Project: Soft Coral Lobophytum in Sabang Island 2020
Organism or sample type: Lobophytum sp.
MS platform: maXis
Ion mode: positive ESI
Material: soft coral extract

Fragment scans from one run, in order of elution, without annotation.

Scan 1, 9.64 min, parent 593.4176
# peak_mz	norm. int.
593.4175	100
339.1823	21
337.1669	18
341.1992	10
591.4355	7
590.4398	4
355.1820	4
533.3922	3
159.0939	3
125.0681	3
340.1846	3
145.0744	3
338.1698	2
107.0578	2
309.3142	2
177.0674	2
163.0509	2
121.0736	2
91.0217	2
135.0924	2
81.0354	2
147.0914	2
149.0711	2
310.2935	2
339.2823	2
367.2136	2
133.0732	2
572.4656	2

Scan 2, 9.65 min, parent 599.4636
# peak_mz	norm. int.
599.4630	100
597.4440	78
341.1993	26
343.2123	23
596.4363	16
345.2240	8
344.2150	5
119.0564	4
159.0968	4
581.4562	3
145.0755	3
339.1807	3
325.2036	3
197.1125	3
579.4401	3
580.4360	2
173.1085	2
301.2059	2
147.0929	2
342.2047	2
157.0782	2
171.0943	2
245.1324	2
345.1865	2
346.2333	2
227.1595	2
109.0732	2
597.3160	2

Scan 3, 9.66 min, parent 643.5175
# peak_mz	norm. int.
500.4797	100
518.4909	96
262.2383	69
502.4935	59
641.4562	54
280.2499	53
520.5045	52
264.2537	45
519.4935	36
501.4830	34
355.2156	19
356.1850	16
263.2406	14
521.5140	13
503.4938	11
256.2491	7
581.4542	7
109.0715	6
265.2559	6
133.0748	6
97.0695	6
640.4552	6
81.0361	6
281.2522	5
95.0547	5
385.2293	5
625.5087	5
627.5178	5

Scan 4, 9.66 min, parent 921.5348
# peak_mz	norm. int.
625.2200	100
626.2229	42
643.2312	38
627.2221	35
644.2346	16
645.2313	14
921.5357	12
628.2236	11
903.5308	10
642.2247	10
593.1951	9
904.5332	7
905.5286	7
305.9705	6
646.2352	5
565.1973	4
583.2077	4
629.2180	3
918.5413	3
906.5321	2

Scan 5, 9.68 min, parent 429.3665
# peak_mz	norm. int.
165.0677	100
163.0877	22
177.0687	20
429.3657	18
191.0865	17
205.1020	15
149.0710	10
166.0709	9
219.1210	8
137.0701	7
175.0885	7
233.1370	5
187.0902	5
173.0729	5
159.0923	4
201.1060	4
289.2027	3
189.1053	3
303.2162	3
203.0905	3
427.2965	3
139.0487	3
164.0932	3
107.0559	2
150.0758	2
176.0626	2
247.1531	2
177.1051	2

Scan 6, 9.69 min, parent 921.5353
# peak_mz	norm. int.
625.2208	100
626.2235	43
627.2196	41
643.2310	37
644.2356	17
645.2302	16
628.2217	13
903.5229	10
921.5323	9
642.2269	9
904.5237	6
905.5273	6
583.2128	5
646.2315	5
593.1959	5
305.9660	4
629.2216	3
594.1970	3
565.1995	3
918.5620	2
595.2021	2
585.2090	2
584.2051	2

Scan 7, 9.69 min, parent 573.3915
# peak_mz	norm. int.
573.3905	100
571.4311	4
295.1779	4
315.1822	2
297.1723	2
317.1959	1
570.4432	1
533.3743	1
145.0757	1
121.0725	1
133.0748	1
107.0542	1
185.1104	1
283.1895	1
251.1639	1
177.0699	1
213.1089	1
299.1897	1
143.0612	1
173.1113	1
157.0806	1
187.1276	1
93.0383	1
175.0854	1
197.1110	1
171.0942	1
195.0976	1
183.0957	1

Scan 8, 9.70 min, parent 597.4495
# peak_mz	norm. int.
597.4471	100
595.4312	66
594.4204	20
341.1990	15
343.2140	7
339.1832	6
579.4362	4
163.0524	3
325.2011	3
133.0753	3
313.2635	3
344.2170	2
338.1692	2
323.1869	2
159.0936	2
342.2047	2
171.0961	2
581.4540	2
551.3997	2
177.0711	2
311.1850	2
135.0904	2
299.1873	2
425.2558	2
121.0729	2
143.0589	1
107.0559	1
326.2068	1

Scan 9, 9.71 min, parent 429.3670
# peak_mz	norm. int.
165.0680	100
177.0691	23
191.0866	18
149.0719	17
205.1034	17
429.3674	14
166.0708	13
163.0892	11
137.0708	8
219.1197	8
175.0884	6
233.1375	6
201.1067	5
187.0907	5
135.0535	5
289.2025	4
121.0743	4
427.2999	4
95.0530	4
139.0489	4
159.0938	3
109.0713	3
173.1110	3
135.0912	3
173.0748	3
367.1764	3
192.0908	3
177.1069	3

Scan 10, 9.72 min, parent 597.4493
# peak_mz	norm. int.
595.4328	100
597.4467	47
341.1970	10
343.2137	9
339.1822	8
551.4048	7
579.4366	7
594.4178	5
283.1558	3
325.2043	3
580.4412	3
344.2212	2
173.1102	2
552.4034	2
338.1659	2
342.2052	2

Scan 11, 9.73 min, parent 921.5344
# peak_mz	norm. int.
625.2214	100
626.2258	40
627.2207	37
643.2330	36
644.2344	19
645.2283	18
921.5309	13
628.2252	12
903.5243	10
642.2250	7
646.2324	7
904.5369	7
593.1973	5
583.2070	5
905.5273	4
613.1964	3
585.2075	3
565.1988	3
918.5372	3
584.2211	3
629.2270	3
906.5245	3
594.1989	2
582.2028	2
647.2291	2
305.9700	2

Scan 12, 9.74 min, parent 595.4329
# peak_mz	norm. int.
595.4328	100
551.4063	7
593.4144	7
339.1826	6
341.1972	5
579.4384	3
325.2037	3
337.1682	2
552.4075	2
343.2154	2
577.4266	2
340.1882	2
283.1518	1
580.4387	1
565.4189	1
107.0554	1
93.0379	1
427.3507	1
323.1864	1
578.4286	1
145.0755	1
342.1962	1
311.1832	1
497.3882	1
119.0566	1
133.0752	1
169.0755	1
326.2054	1

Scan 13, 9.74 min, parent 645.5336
# peak_mz	norm. int.
520.5049	100
502.4936	90
264.2537	70
518.4896	70
500.4786	68
280.2504	47
262.2383	47
503.4979	41
521.5094	38
501.4836	26
643.4896	25
519.4957	22
265.2569	16
263.2415	10
281.2544	10
504.5001	9
522.5159	8
642.4662	7
256.2480	7
583.4697	6
95.0523	5
121.0740	5
356.1900	5
119.0575	4
627.5175	4
625.5101	4
327.2168	4
126.0045	4

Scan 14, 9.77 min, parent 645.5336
# peak_mz	norm. int.
520.5057	100
502.4951	96
264.2535	73
500.4785	56
518.4913	50
280.2490	43
521.5104	34
503.4980	33
262.2372	33
643.4885	23
501.4838	20
519.4968	19
265.2558	14
642.4775	9
281.2524	8
263.2430	7
522.5159	7
126.0039	6
256.2482	6
504.5035	6
121.0724	6
109.0716	5
356.1845	5
583.4609	4
123.0882	4
334.3007	4
357.1927	3
107.0554	3

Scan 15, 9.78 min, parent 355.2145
# peak_mz	norm. int.
355.2122	100
353.1608	11
95.0545	8
209.0611	6
279.1413	6

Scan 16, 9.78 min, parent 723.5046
# peak_mz	norm. int.
723.5065	100
720.5450	72
721.5443	49
325.1986	23
469.2715	21
184.0518	19
721.4933	19
104.0762	15
581.4543	15
495.2873	10
720.4820	10
232.0579	8
497.3112	8
685.4368	8
132.0751	8
582.4552	6
470.2754	6
595.4659	5
185.0562	5
267.0725	5
326.2048	5
121.0742	5
465.3238	4
313.2643	4
418.2679	4
464.2895	4
636.4330	4
663.4695	4

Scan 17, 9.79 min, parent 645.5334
# peak_mz	norm. int.
502.4951	100
520.5062	92
264.2543	89
518.4904	50
280.2502	45
500.4796	44
503.4995	36
521.5083	32
501.4841	27
262.2393	26
643.4886	21
519.4916	19
265.2570	17
281.2537	10
522.5153	9
642.4813	9
263.2404	8
504.5034	7
627.5229	6
95.0533	6
325.2042	5
121.0724	5
256.2473	5
107.0549	5
387.2447	5
356.1869	4
83.0517	4
583.4667	4

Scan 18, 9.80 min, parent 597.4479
# peak_mz	norm. int.
597.4481	100
595.4333	98
341.1977	21
339.1829	15
579.4365	14
551.4399	11
343.2147	10
325.2028	10
594.4212	10
580.4413	8
313.2639	7
339.2805	6
343.1755	5
267.1951	5
157.0769	5
323.1879	5
311.1873	4
326.2115	4
565.4185	4
145.0760	4
345.2282	4
552.4454	4
344.2454	3
342.2017	3
581.4529	3
537.4240	3
429.3234	3
283.1909	3

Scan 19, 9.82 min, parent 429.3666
# peak_mz	norm. int.
165.0680	100
177.0688	21
191.0853	18
163.0882	17
149.0713	13
429.3651	13
166.0705	11
219.1202	9
205.1034	9
137.0699	7
233.1368	6
135.0539	5
201.1064	4
175.0889	4
167.0479	4
187.0918	4
151.0501	4
427.2955	3
303.2182	3
206.1071	3
178.0733	3
179.0849	3
139.0489	3
173.0738	3
411.3538	3
275.1864	3
176.0618	3
189.1087	3

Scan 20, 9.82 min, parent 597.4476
# peak_mz	norm. int.
597.4479	100
595.4309	56
341.1997	19
579.4371	8
339.1850	7
343.2140	7
325.2046	4
342.2025	4
551.4365	4
580.4447	4
313.2616	4
581.4493	3
565.4216	3
283.1538	3
323.1861	3
553.4572	2
311.1870	2
345.2322	2
594.4294	2
133.0727	2
339.2766	2
326.2082	2
473.3918	2
340.1880	2
552.4440	2
121.0719	2
497.3856	2
135.0884	1

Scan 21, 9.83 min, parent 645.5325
# peak_mz	norm. int.
502.4946	100
520.5051	92
264.2531	66
518.4898	41
280.2489	33
503.4966	33
521.5085	32
500.4792	32
643.4841	30
262.2395	18
519.4918	14
265.2584	13
642.4763	11
501.4819	11
281.2539	9
522.5123	8
504.5025	7
121.0729	7
263.2381	6
286.1291	6
583.4694	6
378.2185	6
627.5206	5
343.2130	5
135.0902	5
256.2483	5
387.2426	4
339.1820	4

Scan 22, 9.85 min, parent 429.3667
# peak_mz	norm. int.
165.0680	100
177.0689	20
191.0858	18
163.0883	17
205.1027	16
429.3667	14
149.0714	13
166.0712	11
219.1207	10
175.0890	8
137.0696	5
151.0512	5
201.1082	4
167.0473	4
177.1059	4
109.0716	4
233.1369	4
187.0908	4
173.1108	3
139.0497	3
164.0921	3
247.1561	3
192.0890	3
135.0545	3
159.0937	3
95.0533	3
303.2185	3
206.1063	3

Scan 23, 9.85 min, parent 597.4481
# peak_mz	norm. int.
597.4489	100
595.4332	32
341.1986	20
339.1829	7
579.4360	7
580.4444	6
342.2017	6
343.2096	5
325.1988	4
581.4479	4
473.3923	3
313.2627	3
594.4531	2
323.1843	2
553.4543	2
551.4402	2
311.1845	2
283.1581	2
340.1835	2
339.2835	2
427.3421	2
411.2450	2
497.3919	2
429.3278	2
577.4150	2
265.1770	2
147.0931	1
552.4470	1

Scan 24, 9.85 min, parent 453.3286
# peak_mz	norm. int.
187.0156	100
453.3300	15
188.0200	10
205.0248	3
184.8659	2
451.2300	2
165.0313	2

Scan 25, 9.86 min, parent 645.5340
# peak_mz	norm. int.
520.5053	100
502.4943	95
264.2537	77
280.2497	42
521.5090	41
503.4981	40
500.4787	30
518.4901	29
262.2386	23
265.2567	20
643.4890	13
519.4929	13
501.4840	10
281.2548	9
522.5123	8
627.5231	7
504.5034	6
642.4711	5
256.2489	5
95.0549	4
126.0048	4
107.0545	4
263.2408	4
583.4675	4
343.2133	4
135.0897	3
97.0699	3
325.2031	3

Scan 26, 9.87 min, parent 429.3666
# peak_mz	norm. int.
165.0678	100
177.0685	19
163.0880	16
205.1030	14
191.0871	13
149.0713	13
166.0712	12
429.3677	11
219.1194	8
175.0893	5
201.1079	5
187.0900	4
159.0924	4
233.1368	4
177.1055	4
137.0695	4
135.0542	4
139.0500	3
179.0835	3
427.2953	3
247.1522	3
275.1850	3
203.0883	3
167.0479	3
173.1096	3
189.1062	2
191.1204	2
109.0711	2

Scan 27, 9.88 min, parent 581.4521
# peak_mz	norm. int.
581.4517	100
325.2028	70
267.1964	32
579.4380	24
211.1291	14
284.2241	14
285.2080	14
159.0936	13
107.0554	11
173.1109	10
171.0936	10
326.2053	10
197.1115	8
157.0768	8
133.0741	8
147.0917	8
185.1104	8
225.1478	7
145.0766	7
199.1283	6
121.0736	6
326.2349	6
119.0561	6
268.1997	6
302.2345	6
187.1273	5
183.0954	5
213.1450	5

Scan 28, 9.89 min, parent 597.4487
# peak_mz	norm. int.
597.4487	100
595.4331	65
339.1842	25
341.1976	20
343.2152	11
594.4589	7
323.1884	7
325.2018	6
342.1999	6
340.1844	5
326.2080	5
267.1958	5
553.4576	4
582.4872	4
580.4472	3
579.4395	3
497.3875	3
581.4446	3
344.2191	3
105.0399	3
211.1309	3
552.4503	3
183.0943	2
159.0926	2
565.4296	2
283.1502	2
171.0941	2
343.1779	2

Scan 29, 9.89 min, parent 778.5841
# peak_mz	norm. int.
778.5846	100
184.0513	16
775.5424	5
639.5359	5
325.2015	4
776.6721	4
776.5528	3
135.0914	3
775.6226	3
355.0576	2
581.4686	2
185.0564	2
353.2965	2
383.3570	2
640.5317	2
165.0662	2
723.5394	2
601.5089	2
496.3182	1
305.1989	1
189.1444	1
149.1120	1
238.0712	1
717.5151	1
582.4515	1
758.6464	1
602.5216	1
701.6066	1

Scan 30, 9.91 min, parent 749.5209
# peak_mz	norm. int.
749.5206	100
325.2024	32
581.4524	31
184.0516	14
497.3042	13
582.4572	12
498.3076	6
493.2729	6
746.6031	6
326.2043	6
746.5583	4
747.5685	3
583.4612	3
688.5116	2
307.1900	2
107.0545	2
313.2677	2
185.0556	2
147.0902	1
689.5085	1
383.3553	1
227.1594	1
133.0739	1
494.2777	1
327.2162	1
159.0932	1
745.5964	1
495.2848	1

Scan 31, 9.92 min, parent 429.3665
# peak_mz	norm. int.
165.0680	100
177.0702	17
205.1021	16
429.3652	15
191.0856	15
163.0883	15
149.0715	12
175.0900	8
219.1198	7
166.0720	6
137.0686	5
233.1378	5
201.1078	5
289.2028	4
427.2921	4
178.0723	4
247.1536	4
187.0894	4
95.0537	3
190.0779	3
215.1256	3
427.1962	3
135.0536	3
203.1216	3
121.0733	3
411.3535	2
107.0569	2
159.0889	2

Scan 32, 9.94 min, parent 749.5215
# peak_mz	norm. int.
749.5200	100
497.3053	16
493.2742	7
498.3094	4
184.0522	4
313.2627	2
494.2756	2
746.5788	2
581.4527	2
325.2024	1
499.3141	1
747.5879	1
239.2188	1
582.4517	1
314.2660	1
383.3614	1
475.3280	1

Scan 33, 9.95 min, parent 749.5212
# peak_mz	norm. int.
749.5201	100
497.3048	19
493.2739	8
498.3103	4
184.0524	3
313.2635	2
494.2810	2
746.5901	1
239.2201	1
581.4528	1
499.3112	1
314.2661	1
309.2329	1
475.3226	1
747.5626	1
582.4576	1
243.0682	1

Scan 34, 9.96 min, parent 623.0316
# peak_mz	norm. int.
623.0319	100
540.0040	78
477.9844	28
558.0150	22
393.9630	15
475.9895	13
455.9826	13
541.0063	9
413.9686	8
331.9430	7
415.9667	7
351.9511	5
457.9770	5
289.9303	4

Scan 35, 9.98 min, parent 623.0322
# peak_mz	norm. int.
623.0319	100
540.0043	79
477.9857	31
558.0156	26
475.9898	20
455.9831	18
393.9636	17
413.9710	10
415.9654	9
331.9429	9
351.9501	7
457.9803	7
541.0062	7
289.9299	5
353.9445	5
621.4554	4
269.9217	4
329.9474	4
395.9612	4

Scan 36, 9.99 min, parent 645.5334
# peak_mz	norm. int.
642.4794	100
520.5064	84
502.4945	78
264.2541	70
643.4833	47
280.2492	33
521.5099	28
503.4986	27
582.4573	22
500.4794	19
518.4888	17
535.3199	14
262.2386	14
265.2567	13
281.2532	10
522.5121	7
501.4821	6
583.4587	6
256.2485	5
504.5034	5
627.5193	4
95.0541	4
519.4957	4
135.0903	4
536.3214	4
387.2420	4
211.0428	4
247.2251	4

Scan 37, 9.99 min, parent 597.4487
# peak_mz	norm. int.
597.4486	100
595.4343	36
341.1992	21
579.4388	6
310.2141	4
343.2105	4
342.2047	4
323.1873	3
339.1841	3
553.4545	3
308.1991	3
580.4374	2
594.4481	2
473.3934	2
340.1863	2
555.4667	1
345.2290	1
267.1988	1
577.4240	1
581.4465	1
344.2187	1
535.4425	1
569.4493	1
554.4592	1
309.1989	1
595.3085	1
313.2053	1

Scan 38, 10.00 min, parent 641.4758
# peak_mz	norm. int.
641.4763	100
581.4536	14
639.4611	12
502.4948	10
520.5052	10
264.2534	7
582.4565	5
383.2122	4
518.4897	4
500.4813	3
280.2502	3
262.2399	2
583.4620	2
385.2277	2
579.4347	2
323.1885	2
503.4968	2
521.5093	1
501.4808	1
638.5363	1
580.4410	1
638.4592	1
135.0922	1
384.2177	1
325.2046	1
519.4954	1
97.0696	1
387.2419	1

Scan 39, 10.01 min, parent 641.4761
# peak_mz	norm. int.
641.4755	100
581.4531	14
639.4613	14
520.5067	7
502.4951	7
264.2546	7
383.2109	5
582.4573	5
280.2507	4
500.4788	2
385.2256	2
262.2385	2
518.4904	2
323.1857	2
503.4994	2
638.5349	2
583.4678	2
579.4412	1
384.2125	1
501.4853	1
325.2018	1
638.4507	1
521.5054	1
580.4333	1
519.5004	1
401.2921	1
253.0536	1
121.0717	1

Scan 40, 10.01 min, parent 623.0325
# peak_mz	norm. int.
623.0314	100
540.0029	89
477.9838	32
558.0146	28
393.9640	17
475.9895	16
455.9830	16
415.9655	12
413.9702	12
331.9436	11
541.0045	10
351.9508	7
457.9785	5
291.9250	5
333.9383	5
289.9284	4
353.9442	4

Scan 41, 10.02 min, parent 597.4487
# peak_mz	norm. int.
597.4476	100
595.4337	68
341.1986	29
308.1997	13
310.2139	10
579.4359	9
343.2154	8
342.2026	8
339.1805	6
323.1853	5
580.4427	5
309.2056	5
594.4543	3
345.2330	3
553.4559	3
175.0883	2
555.4742	2
581.4467	2
325.2060	2
173.1099	2
133.0754	1
311.2148	1
211.1317	1
267.2017	1
473.3914	1
105.0394	1

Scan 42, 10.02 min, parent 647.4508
# peak_mz	norm. int.
647.4506	100
502.4951	38
520.5067	34
264.2536	27
535.3229	18
521.5099	13
503.4982	13
280.2504	10
644.4924	7
645.5026	5
265.2574	4
536.3278	4
522.5153	4
213.0577	3
423.1907	3
519.4917	3
581.4549	3
537.3317	3
501.4771	3
256.2471	2
281.2534	2
504.5038	2
135.0897	2
121.0731	2
589.4402	2
97.0705	2
591.3849	1
579.4343	1

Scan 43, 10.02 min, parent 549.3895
# peak_mz	norm. int.
549.3894	100
296.3188	9
547.4271	5
546.4276	4
445.3215	3
547.3224	3
534.5959	3
262.2046	2
459.3471	2
138.0363	2
175.1234	2
300.3127	2
105.0385	1
131.0562	1
263.2042	1
321.1692	1
119.0569	1
264.2534	1
277.0982	1
433.3551	1
135.0561	1
157.0779	1
377.3014	1
152.0537	1
129.0436	1
171.0970	1
81.0371	1
297.2168	1

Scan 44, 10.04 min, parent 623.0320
# peak_mz	norm. int.
623.0313	100
540.0045	74
477.9841	29
558.0159	22
393.9625	14
475.9889	13
455.9843	13
541.0053	10
413.9695	10
415.9657	8
351.9508	6
331.9437	6
289.9307	5
353.9461	5
621.4501	4
457.9805	4
262.2365	4

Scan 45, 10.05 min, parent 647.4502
# peak_mz	norm. int.
647.4506	100
520.5062	47
502.4953	44
264.2536	32
521.5090	20
535.3211	19
280.2507	17
503.4981	16
325.2020	15
645.4984	12
581.4525	10
213.0573	7
265.2590	6
536.3243	6
644.4927	5
589.4461	5
121.0734	5
537.3381	4
519.4906	4
281.2538	4
591.3892	4
522.5140	4
423.1919	3
504.5015	3
107.0560	3
282.2624	3
582.4550	3
326.2048	2

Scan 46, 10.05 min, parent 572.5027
# peak_mz	norm. int.
257.2104	100
280.2502	94
274.2404	64
173.1092	58
159.0932	49
145.0745	49
554.4879	46
147.0925	38
133.0753	37
258.2171	37
201.1427	36
95.0530	35
121.0731	33
107.0542	32
161.1083	32
109.0700	32
135.0903	28
292.2515	28
569.4163	28
123.0887	27
275.2441	27
569.4496	26
187.1293	24
555.4924	24
93.0368	24
275.2236	24
189.1419	22
285.2075	22

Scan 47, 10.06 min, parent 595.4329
# peak_mz	norm. int.
595.4323	100
592.4065	2
341.1962	1
593.4154	1
339.1835	1

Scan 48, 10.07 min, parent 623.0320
# peak_mz	norm. int.
623.0320	100
540.0031	78
477.9855	29
558.0136	26
393.9618	19
475.9892	18
455.9838	15
415.9678	10
413.9697	10
541.0061	9
331.9434	8
351.9519	7
457.9771	5
289.9293	5
478.9855	5
262.2390	5
395.9597	4
353.9459	4
559.0193	4
290.9133	3
269.9236	3
373.9576	3

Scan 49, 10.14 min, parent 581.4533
# peak_mz	norm. int.
325.2028	100
581.4517	64
578.4468	32
579.4415	25
326.2059	24
107.0553	16
159.0932	5
327.2145	5
133.0746	5
267.1963	5
147.0922	4
173.1097	4
119.0561	4
121.0732	4
79.0200	3
171.0948	3
145.0762	3
211.1301	3
225.1465	3
197.1119	3
285.2104	2
296.1793	2
284.2234	2
131.0584	2
105.0387	2
295.1777	2
135.0899	2
157.0769	2

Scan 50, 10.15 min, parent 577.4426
# peak_mz	norm. int.
577.4424	100
325.2026	47
295.1758	10
107.0557	7
575.4090	4
326.2057	3
535.3937	2
133.0745	2
267.1964	2
159.0926	2
147.0913	2
237.1305	2
161.1090	1
211.1297	1
145.0743	1
173.1107	1
199.1288	1
191.1216	1
121.0740	1
536.3992	1
323.1872	1
227.1617	1
285.2069	1
95.0542	1
296.1807	1
171.0938	1
79.0199	1

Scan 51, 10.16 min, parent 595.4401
# peak_mz	norm. int.
595.4396	100
593.4451	10
343.2163	8
341.1999	6
339.1811	5
310.2136	4
309.2069	3
337.1996	3
592.4449	3
592.6720	3
353.2007	3
325.2000	2
592.4046	2
342.2034	2
133.0734	2
580.4738	2
299.1913	2
313.2028	2
145.0767	2
284.2234	2
171.0947	1
499.3623	1
579.4371	1
339.2138	1
593.3253	1
109.0675	1
149.0705	1
107.0537	1
